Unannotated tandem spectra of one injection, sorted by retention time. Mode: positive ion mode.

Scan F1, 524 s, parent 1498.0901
184.073	73
185.076	4
575.503	5
782.570	100
783.573	46
784.575	12

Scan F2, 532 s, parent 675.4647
675.321	2
675.465	100

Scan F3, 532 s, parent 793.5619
146.981	13
184.073	100
185.076	9
502.330	7
599.511	6
621.489	5
622.481	4
664.631	10
665.629	8
745.469	9
746.478	5
782.569	18
783.566	6
784.561	3

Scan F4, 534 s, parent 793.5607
86.094	4
146.981	9
184.073	100
185.077	5
502.325	5
599.501	7
621.485	13
622.494	3
664.623	9
665.622	4
745.476	10
746.474	5
782.569	18
783.579	9

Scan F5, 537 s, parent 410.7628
86.095	5
124.998	9
163.015	12
180.958	5
184.062	6
198.964	8
216.986	6
319.194	22
335.193	5
337.205	100
338.207	27
355.220	18
356.220	7

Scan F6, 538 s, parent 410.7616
86.099	4
125.001	9
163.014	7
164.020	4
181.022	5
184.074	11
198.967	5
319.190	23
337.205	100
337.251	3
338.207	17
355.215	16
356.212	4

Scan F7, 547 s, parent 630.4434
117.089	11
175.133	9
389.250	15
445.279	7
447.293	8
505.339	17
547.272	31
563.369	10
575.267	100
576.279	10
607.293	41

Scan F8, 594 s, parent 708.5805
109.102	1
144.102	1
236.151	9
237.152	2
428.339	5
429.334	1
446.349	37
447.350	10
448.353	1
480.374	4
481.373	1
498.380	14
499.379	5
500.381	1
564.505	3
708.578	100

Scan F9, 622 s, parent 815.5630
146.979	2
184.072	7
239.232	1
505.336	2
563.379	2
575.504	4
576.510	1
613.525	2
621.420	2
635.509	3
673.607	1
674.613	1
686.601	5
687.607	3
688.630	1
759.500	2
796.545	1
812.620	6
813.464	1
813.517	6
813.632	4
815.560	100

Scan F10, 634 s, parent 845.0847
117.091	2
157.102	2
184.070	3
283.018	3
331.214	3
389.249	2
447.289	5
502.334	2
505.339	2
563.376	2
597.474	3
613.482	2
614.497	3
615.486	4
621.422	2
657.575	2
679.451	2
737.506	2
795.544	2
843.506	8
843.573	15
845.080	100

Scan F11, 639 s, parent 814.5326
87.045	2
157.125	2
184.072	4
200.121	4
261.170	2
417.252	3
475.288	5
533.327	4
591.365	3
631.563	3
649.418	2
686.604	3
687.626	2
707.449	2
765.484	2
791.535	3
792.038	2
811.494	4
812.506	2
812.566	3
812.613	4
814.534	100

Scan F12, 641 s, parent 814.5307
87.046	3
184.076	6
533.278	3
533.325	3
537.302	5
575.499	2
591.369	5
592.377	3
599.505	3
631.564	4
639.505	2
641.511	2
649.424	3
686.603	6
687.609	3
765.502	3
791.542	3
792.028	3
812.618	8
814.533	100

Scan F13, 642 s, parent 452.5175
187.037	33
188.041	6
205.045	4
452.520	100

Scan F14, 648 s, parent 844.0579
87.044	3
99.081	1
200.121	2
203.128	2
417.247	3
475.285	3
533.334	3
591.371	3
599.499	2
649.415	3
650.412	1
707.458	3
708.464	1
765.486	1
775.531	1
780.544	1
820.553	2
821.044	3
823.537	2
841.084	1
841.561	1
844.056	100

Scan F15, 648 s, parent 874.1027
124.085	2
186.122	2
284.001	2
305.979	3
447.301	2
502.323	2
505.343	3
563.374	2
575.499	3
621.403	2
679.453	3
737.506	2
738.512	2
795.534	2
844.066	2
853.600	2
872.587	8
874.104	100

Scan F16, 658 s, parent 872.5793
87.045	2
99.082	2
157.122	2
184.074	2
200.121	4
203.129	1
359.198	2
417.249	2
475.291	3
533.330	4
591.376	4
649.414	2
650.420	2
707.407	1
707.467	2
765.496	2
766.494	1
823.543	2
849.574	1
850.061	1
870.091	2
872.578	100

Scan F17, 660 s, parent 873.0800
99.081	2
184.077	2
417.244	2
475.298	3
476.288	3
533.332	3
534.324	2
591.369	3
649.416	3
707.455	3
765.496	4
766.496	2
823.545	2
850.061	2
870.090	3
870.600	3
873.079	100

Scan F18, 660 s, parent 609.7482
117.090	4
282.276	4
380.248	4
505.337	4
607.520	4
609.747	100

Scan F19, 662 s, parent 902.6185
157.102	3
175.134	2
186.122	4
305.979	8
505.332	3
621.420	3
679.460	4
736.486	2
737.493	3
738.509	2
902.624	100

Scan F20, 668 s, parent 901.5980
87.044	2
99.079	2
200.118	3
206.139	1
229.144	1
305.982	2
316.210	2
417.245	3
475.293	4
476.289	1
533.327	3
534.332	2
576.509	1
591.370	3
649.412	3
707.455	2
708.460	1
765.496	3
881.576	2
899.106	3
899.615	3
901.598	100

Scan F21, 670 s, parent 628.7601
563.376	5
628.757	100

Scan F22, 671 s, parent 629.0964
186.124	3
389.261	4
505.332	4
585.531	3
603.406	3
621.414	4
629.094	100

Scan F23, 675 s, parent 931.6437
177.122	3
184.073	5
186.126	6
389.252	3
447.293	4
563.369	2
622.416	2
679.476	2
737.499	3
795.550	2
929.666	3
931.641	100

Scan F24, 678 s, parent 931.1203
157.119	3
184.071	2
200.124	2
203.125	2
229.143	1
235.160	1
341.194	2
417.242	3
447.297	2
475.286	2
505.331	1
533.327	4
591.370	3
649.410	3
650.411	2
707.447	2
765.496	2
823.548	2
928.672	1
929.141	2
931.118	100

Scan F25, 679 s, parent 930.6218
87.045	2
177.123	2
184.074	4
200.122	2
359.203	2
417.256	2
418.245	2
475.278	4
533.334	3
591.364	4
649.420	2
650.421	2
707.456	2
765.492	4
823.544	4
824.544	2
853.579	2
881.584	2
907.612	2
928.137	3
928.646	2
930.619	100

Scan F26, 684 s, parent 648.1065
337.109	4
389.244	5
648.106	100

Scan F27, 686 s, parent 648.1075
337.104	3
380.243	3
563.377	3
621.420	3
648.105	100

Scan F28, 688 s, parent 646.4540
115.076	62
331.211	48
351.227	54
389.251	73
409.769	48
438.283	100
438.781	64
447.286	76
467.305	84
505.335	62
621.413	71

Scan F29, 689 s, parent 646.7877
371.245	58
389.249	77
409.267	100
409.759	56
438.291	63
447.293	57
467.311	80
467.801	71
525.347	64
563.388	54

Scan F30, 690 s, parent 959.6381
99.083	3
157.122	3
447.289	4
591.362	4
649.421	4
679.470	2
707.457	4
765.487	5
881.562	3
957.677	3
959.637	100

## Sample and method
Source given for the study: food metagenome
MS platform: maXis
Sample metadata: method: C18 reverse phase, positive ESI, maXis Impact HD; material: food
Project: GFOP - Food - Plate1-26;28
